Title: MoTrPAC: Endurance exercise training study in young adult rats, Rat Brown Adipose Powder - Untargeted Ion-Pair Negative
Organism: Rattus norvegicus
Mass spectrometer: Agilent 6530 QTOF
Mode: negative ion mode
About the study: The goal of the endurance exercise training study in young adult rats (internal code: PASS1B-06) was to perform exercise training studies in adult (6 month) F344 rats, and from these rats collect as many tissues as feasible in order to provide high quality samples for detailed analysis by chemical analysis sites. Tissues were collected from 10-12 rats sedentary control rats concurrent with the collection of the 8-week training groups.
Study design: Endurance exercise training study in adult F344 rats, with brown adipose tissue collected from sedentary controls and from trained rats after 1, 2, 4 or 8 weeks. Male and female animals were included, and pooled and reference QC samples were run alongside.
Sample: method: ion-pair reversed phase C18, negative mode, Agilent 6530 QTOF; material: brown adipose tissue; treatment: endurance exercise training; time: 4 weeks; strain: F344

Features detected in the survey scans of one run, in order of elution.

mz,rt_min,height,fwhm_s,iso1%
975.993,14.32,3.0e3,26,-
1082.007,14.32,2.9e3,43,-
1168.012,14.32,2.9e3,37,-
1126.022,14.32,2.8e3,15,-
944.956,14.32,2.7e3,9,-
954.002,14.32,2.7e3,31,-
963.990,14.32,2.5e3,23,95
946.002,14.32,2.3e3,15,-
572.288,14.33,5.8e3,31,-
266.201,14.33,5.2e3,9,-
527.295,14.33,5.1e3,5,42
1194.010,14.33,3.4e3,36,-
1072.005,14.33,3.4e3,33,-
1142.008,14.33,3.3e3,36,-
1068.003,14.33,2.8e3,37,-
1072.994,14.33,2.8e3,18,105
1152.998,14.33,2.8e3,17,-
985.999,14.33,2.7e3,37,72
1152.010,14.33,2.7e3,42,-
1196.011,14.33,2.7e3,33,-
329.194,14.33,2.6e3,4,-
959.996,14.33,2.4e3,36,-
910.974,14.33,2.4e3,20,-
972.232,14.35,5.4e3,8,56
1118.008,14.35,3.3e3,35,-
1144.011,14.35,3.3e3,37,-
1124.004,14.35,3.2e3,37,-
1041.999,14.35,3.2e3,38,-
1070.002,14.35,3.1e3,33,-
1100.008,14.35,3.1e3,37,-
1066.003,14.35,3.1e3,34,-
1180.012,14.35,3.0e3,15,113
1130.009,14.35,3.0e3,27,-
1176.010,14.35,3.0e3,27,-
1114.994,14.35,3.0e3,29,-
1034.003,14.35,2.9e3,37,-
1044.001,14.35,2.9e3,22,-
1083.999,14.35,2.8e3,14,-
1005.999,14.35,2.8e3,36,-
1194.021,14.35,2.7e3,36,-
1036.011,14.35,2.5e3,13,-
498.276,14.35,2.3e3,15,-
744.923,14.37,5.2e3,4,-
980.985,14.37,4.3e3,43,62
1064.001,14.37,3.5e3,36,-
1108.012,14.37,3.3e3,19,-
1188.011,14.37,3.3e3,34,-
1186.012,14.37,3.3e3,37,-
1020.000,14.37,3.2e3,28,-
1178.013,14.37,3.2e3,40,-
1122.011,14.37,3.0e3,36,-
1170.012,14.37,2.9e3,40,-
1009.994,14.37,2.9e3,33,-
947.994,14.37,2.5e3,30,-
995.981,14.37,2.5e3,23,-
520.058,14.38,1.2e4,5,19
690.006,14.38,8.6e3,5,18
774.980,14.38,8.2e3,5,-
859.958,14.38,5.6e3,5,-
944.937,14.38,5.1e3,8,-
1029.902,14.38,4.5e3,10,-
1051.999,14.38,3.3e3,31,-
1136.007,14.38,3.2e3,29,-
531.280,14.38,3.1e3,6,-
1114.875,14.38,3.1e3,10,-
1022.001,14.38,3.0e3,29,-
1078.007,14.38,2.9e3,43,-
1029.992,14.38,2.8e3,15,-
307.145,14.38,2.8e3,4,-
1000.000,14.38,2.8e3,35,-
977.992,14.38,2.7e3,26,-
1056.005,14.38,2.7e3,40,-
268.136,14.38,2.5e3,8,-
605.032,14.40,1.2e4,5,14
755.213,14.40,5.1e3,4,-
840.186,14.40,3.6e3,4,-
1010.135,14.40,3.4e3,4,-
1104.005,14.40,3.4e3,35,-
1156.009,14.40,3.1e3,39,-
347.137,14.40,3.1e3,4,-
1046.996,14.40,3.0e3,29,-
1080.003,14.40,3.0e3,43,-
1140.007,14.40,3.0e3,35,101
1092.006,14.40,2.9e3,22,-
1054.004,14.40,2.8e3,34,-
1016.003,14.40,2.7e3,39,-
925.158,14.40,2.7e3,4,-
955.995,14.40,2.3e3,43,75
277.136,14.42,7.2e3,12,-
440.142,14.42,6.1e3,5,25
567.293,14.42,4.4e3,7,-
1090.003,14.42,3.2e3,32,-
1166.012,14.42,3.2e3,39,-
1184.015,14.42,3.1e3,28,-
1146.011,14.42,3.0e3,40,-
1172.010,14.42,2.9e3,36,-
1088.005,14.42,2.9e3,22,-
1108.002,14.42,2.8e3,21,-
1045.997,14.42,2.8e3,22,-
1180.994,14.42,2.8e3,11,-
402.279,14.42,2.4e3,19,-
965.996,14.42,2.4e3,35,-
948.237,14.43,1.2e4,7,39
280.151,14.43,6.7e3,9,-
566.289,14.43,6.4e3,5,-
1058.003,14.43,3.4e3,31,61
573.290,14.43,3.4e3,22,-
1106.006,14.43,3.2e3,34,-
1018.272,14.43,3.1e3,9,-
1062.003,14.43,3.0e3,22,-
1039.999,14.43,2.8e3,25,-
1076.003,14.43,2.8e3,8,-
1036.003,14.43,2.8e3,37,-
1174.011,14.43,2.7e3,32,-
1032.001,14.43,2.7e3,33,-
1027.999,14.43,2.7e3,32,-
971.999,14.43,2.3e3,40,-
806.987,14.45,1.2e4,10,21
520.268,14.45,4.5e3,5,-
1061.992,14.45,3.6e3,12,-
970.217,14.45,3.5e3,8,54
1086.010,14.45,3.2e3,36,-
1110.009,14.45,2.9e3,39,-
998.001,14.45,2.8e3,21,-
1002.001,14.45,2.7e3,34,-
1012.001,14.45,2.7e3,30,-
332.176,14.45,2.4e3,7,-
933.995,14.45,2.3e3,28,-
503.362,14.47,1.0e4,4,28
891.966,14.47,9.2e3,10,29
1061.913,14.47,5.9e3,10,-
702.245,14.47,5.8e3,7,47
872.193,14.47,5.8e3,7,40
617.270,14.47,5.7e3,6,57
1146.884,14.47,5.4e3,8,20
595.289,14.47,4.3e3,8,-
1182.016,14.47,3.0e3,43,-
648.309,14.47,2.9e3,4,-
1150.014,14.47,2.8e3,40,-
556.266,14.47,2.3e3,8,-
976.941,14.48,8.5e3,9,-
787.219,14.48,6.9e3,6,41
1042.139,14.48,5.1e3,7,42
957.167,14.48,4.9e3,7,52
379.141,14.48,4.1e3,8,-
1127.109,14.48,3.1e3,9,-
1180.010,14.48,3.1e3,17,-
1096.005,14.48,3.0e3,34,-
1126.007,14.48,2.9e3,38,-
1148.011,14.48,2.8e3,19,-
1146.985,14.48,2.8e3,15,-
1008.003,14.48,2.6e3,36,-
1132.006,14.48,2.5e3,24,-
472.321,14.50,4.4e3,5,-
993.995,14.50,3.0e3,17,56
1084.008,14.50,3.0e3,29,-
987.995,14.50,2.4e3,26,-
951.994,14.50,2.3e3,36,-
794.922,14.52,4.7e3,5,-
1134.008,14.52,3.3e3,35,-
243.188,14.52,3.0e3,4,-
1120.007,14.52,2.9e3,37,-
1044.294,14.53,1.1e4,8,52
389.294,14.53,6.1e3,40,-
534.078,14.53,3.7e3,11,-
291.187,14.53,3.7e3,4,-
619.053,14.53,3.6e3,9,-
1122.978,14.53,3.1e3,11,-
919.989,14.53,2.5e3,29,-
704.026,14.53,2.3e3,5,-
388.232,14.55,8.1e3,4,-
564.296,14.55,5.3e3,5,-
281.152,14.55,4.2e3,5,-
494.311,14.55,3.9e3,32,-
1066.278,14.55,3.2e3,6,53
873.980,14.55,3.1e3,8,-
991.995,14.55,3.1e3,37,-
570.309,14.55,2.6e3,18,-
789.001,14.55,2.4e3,12,-
611.359,14.57,6.7e3,11,41
974.257,14.57,5.0e3,9,42
581.311,14.57,3.9e3,7,-
1160.008,14.57,3.0e3,26,-
1043.993,14.57,2.9e3,16,-
1068.292,14.57,2.6e3,4,-
297.232,14.57,2.6e3,10,-
529.314,14.58,1.1e4,6,38
683.235,14.58,9.6e3,6,42
768.209,14.58,5.7e3,5,-
283.230,14.58,4.1e3,6,-
853.186,14.58,3.9e3,7,-
990.965,14.60,5.9e3,15,-
310.170,14.60,5.8e3,4,-
573.301,14.60,2.4e3,9,-
505.332,14.62,9.8e3,6,-
283.253,14.62,2.7e3,13,-
907.989,14.62,2.3e3,29,-
227.194,14.63,7.6e3,6,-
518.254,14.63,5.7e3,7,-
449.105,14.63,5.3e3,5,-
